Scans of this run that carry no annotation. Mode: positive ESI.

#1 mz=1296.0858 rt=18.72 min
659.2868 100; 660.2903 38; 661.2932 8; 977.4360 22; 977.9376 26; 978.4391 16; 978.9415 7

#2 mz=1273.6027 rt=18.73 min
83.0491 4; 147.1168 9; 239.0468 10; 337.0235 65; 338.0271 8; 393.0861 30; 394.0896 5; 469.1170 12; 525.1797 21; 526.1830 5; 581.2418 25; 582.2452 8; 637.3042 100; 638.3075 40; 639.3104 9; 1273.6003 5

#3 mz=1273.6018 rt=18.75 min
147.1168 6; 239.0468 9; 337.0234 58; 338.0269 7; 393.0860 42; 394.0893 7; 469.1170 15; 525.1796 42; 526.1830 12; 581.2421 49; 582.2453 15; 637.3051 100; 638.3083 42; 639.3113 9; 1273.6021 14

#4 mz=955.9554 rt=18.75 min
83.0491 9; 147.1170 11; 163.0158 5; 175.0158 4; 227.0468 5; 239.0468 7; 337.0235 48; 338.0271 6; 393.0860 13; 469.1172 5; 525.1797 7; 581.2420 35; 582.2458 11; 637.3046 100; 638.3082 37; 639.3107 9

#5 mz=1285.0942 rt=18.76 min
147.1171 5; 239.0470 6; 337.0237 34; 338.0270 4; 393.0863 27; 394.0899 5; 469.1174 10; 525.1799 33; 526.1837 9; 581.2426 41; 582.2458 13; 637.3051 73; 638.3085 27; 639.3116 5; 659.2870 100; 660.2903 37; 661.2933 8; 1273.6034 16; 1274.6053 12; 1275.6075 5

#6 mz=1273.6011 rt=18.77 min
147.1170 6; 239.0469 9; 337.0237 56; 338.0273 7; 393.0864 41; 394.0899 7; 469.1176 14; 525.1800 41; 526.1835 11; 581.2426 49; 582.2460 15; 637.3055 100; 638.3088 41; 639.3116 8; 1273.6029 13

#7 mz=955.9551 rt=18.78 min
83.0492 10; 147.1169 12; 163.0156 5; 175.0156 5; 227.0470 5; 239.0471 7; 337.0239 50; 338.0273 6; 393.0864 12; 469.1176 5; 525.1807 8; 581.2429 34; 582.2462 11; 637.3054 100; 638.3088 39; 639.3116 9

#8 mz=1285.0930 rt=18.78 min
239.0471 5; 337.0240 34; 338.0272 4; 393.0867 26; 394.0901 4; 469.1179 10; 525.1806 31; 526.1836 9; 581.2429 43; 582.2469 16; 637.3050 74; 638.3085 26; 639.3114 7; 659.2872 100; 660.2905 38; 661.2938 8; 1273.6027 17; 1274.6051 12; 1275.6089 5

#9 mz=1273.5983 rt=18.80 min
147.1170 6; 239.0469 8; 337.0237 50; 338.0271 6; 393.0865 37; 394.0898 6; 469.1175 13; 525.1801 37; 526.1836 11; 581.2426 43; 582.2461 13; 637.3049 100; 638.3085 36; 639.3110 7; 1273.6023 12

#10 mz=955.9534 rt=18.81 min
83.0492 9; 147.1171 10; 163.0155 4; 175.0153 5; 227.0467 5; 239.0468 7; 337.0234 48; 338.0269 6; 393.0861 13; 469.1174 5; 525.1797 7; 581.2419 33; 582.2456 11; 637.3044 100; 638.3080 37; 639.3113 7

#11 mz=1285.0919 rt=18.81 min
147.1168 5; 239.0469 6; 337.0237 33; 338.0275 4; 393.0863 26; 469.1173 9; 525.1797 28; 526.1826 9; 581.2424 42; 582.2455 14; 637.3051 68; 638.3087 24; 639.3113 6; 659.2869 100; 660.2902 34; 661.2932 9; 1273.6022 16; 1274.6060 12; 1275.6078 5

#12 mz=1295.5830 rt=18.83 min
659.2880 100; 660.2914 37; 661.2943 7; 977.4373 23; 977.9391 25; 978.4410 15; 978.9422 6; 1295.5862 13

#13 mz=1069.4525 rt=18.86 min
433.1539 100; 434.1571 24; 659.2869 42; 660.2911 16

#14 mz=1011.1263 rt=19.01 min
681.4121 100; 681.9138 7; 682.4154 44; 683.4186 11

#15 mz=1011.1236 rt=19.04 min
681.4123 100; 681.9138 8; 682.4158 45; 683.4193 10

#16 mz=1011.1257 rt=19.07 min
681.4125 100; 681.9136 6; 682.4158 46; 683.4192 11

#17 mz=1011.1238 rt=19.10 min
681.4124 100; 681.9135 5; 682.4158 47; 683.4191 12

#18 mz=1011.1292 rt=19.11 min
681.4123 100; 681.9139 6; 682.4155 45; 683.4191 11

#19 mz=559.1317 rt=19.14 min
559.1310 100; 559.3978 1

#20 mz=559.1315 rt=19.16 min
357.0691 1; 358.0685 1; 559.1312 100

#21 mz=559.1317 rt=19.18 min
73.0467 1; 559.1312 100

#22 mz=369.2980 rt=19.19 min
72.0807 1; 73.0468 13; 248.9890 2; 250.9677 2; 266.9989 10; 267.9999 2; 268.9777 1; 281.0501 1; 285.0105 6; 355.0699 4; 356.0720 1; 369.2979 100

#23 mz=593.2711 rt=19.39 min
388.1677 2; 389.1758 3; 402.1838 3; 403.1915 7; 404.1981 5; 405.2064 5; 406.2121 2; 416.1995 2; 417.1706 6; 417.2074 9; 418.1763 3; 418.2136 6; 419.2226 11; 420.2263 3; 430.1789 4; 431.1864 19; 431.2231 4; 432.1920 11; 432.2288 3; 433.1994 4; 433.2385 8; 434.2433 4; 444.1941 2; 445.2021 22; 445.2385 2; 446.2083 15; 447.2162 10; 448.2210 3; 459.2177 5; 460.2248 7; 461.2323 6; 462.2361 2; 473.2332 2; 505.2231 3; 533.2548 5; 593.2762 100

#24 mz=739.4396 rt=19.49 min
195.0033 4; 739.4390 100

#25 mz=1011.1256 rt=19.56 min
681.4122 100; 682.4152 46; 683.4185 12

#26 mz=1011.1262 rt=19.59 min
681.4130 100; 682.4166 45; 683.4193 11

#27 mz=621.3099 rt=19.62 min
147.1167 8; 159.0821 4; 175.0154 8; 212.9157 7; 223.0521 9; 225.9297 4; 227.9253 5; 228.9113 6; 229.9215 5; 245.9378 9; 247.9324 6; 565.2469 11; 619.4380 5; 621.3101 100

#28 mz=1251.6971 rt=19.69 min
460.2246 7; 461.2320 8; 505.2220 5; 533.2549 54; 534.2577 21; 593.2764 100; 594.2792 39; 595.2820 7

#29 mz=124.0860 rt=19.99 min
83.0608 5; 106.0644 3; 122.0966 33; 124.0870 100

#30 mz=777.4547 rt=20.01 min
184.0738 11; 489.2467 8; 777.4545 100

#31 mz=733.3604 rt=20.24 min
86.0961 5; 184.0736 42; 409.1760 8; 733.3606 100

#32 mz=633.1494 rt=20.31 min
90.9771 2; 226.9520 6; 633.1500 100

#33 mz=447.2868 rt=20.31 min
445.3651 54; 447.2869 100

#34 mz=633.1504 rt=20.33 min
226.9522 1; 357.0686 1; 633.1498 100

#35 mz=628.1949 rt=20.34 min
73.0468 48; 147.0656 5; 149.0450 6; 191.0011 8; 207.0327 46; 208.0329 8; 223.0639 45; 224.0649 7; 225.0431 28; 248.9890 10; 250.9683 11; 265.0201 13; 266.9993 27; 268.0003 7; 268.9787 7; 281.0514 27; 282.0522 6; 283.0311 5; 285.0100 11; 297.0830 11; 299.0623 11; 341.0181 15; 342.0173 5; 355.0702 100; 356.0705 31; 357.0683 15; 359.0287 5; 371.1013 29; 372.1022 9; 373.0997 5; 429.0891 10; 430.0897 4

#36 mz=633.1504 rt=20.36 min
73.0469 1; 226.9525 1; 357.0695 1; 358.0688 1; 633.1508 100

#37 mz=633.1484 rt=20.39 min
73.0464 1; 226.9518 1; 356.0718 1; 357.0690 1; 633.1501 100

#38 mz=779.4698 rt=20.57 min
79.0546 2; 184.0730 5; 353.3035 3; 477.2450 3; 491.2610 3; 555.4012 8; 556.4039 2; 779.4698 100

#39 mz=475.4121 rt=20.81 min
417.3709 24; 418.3735 8; 473.3442 5; 473.3969 24; 475.4129 100

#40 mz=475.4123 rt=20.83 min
417.3701 25; 418.3739 7; 473.3474 8; 473.3972 19; 475.4121 100

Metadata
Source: Pseudo-nitzschia multistriata
MS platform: Bruker Daltonics maXis series
Run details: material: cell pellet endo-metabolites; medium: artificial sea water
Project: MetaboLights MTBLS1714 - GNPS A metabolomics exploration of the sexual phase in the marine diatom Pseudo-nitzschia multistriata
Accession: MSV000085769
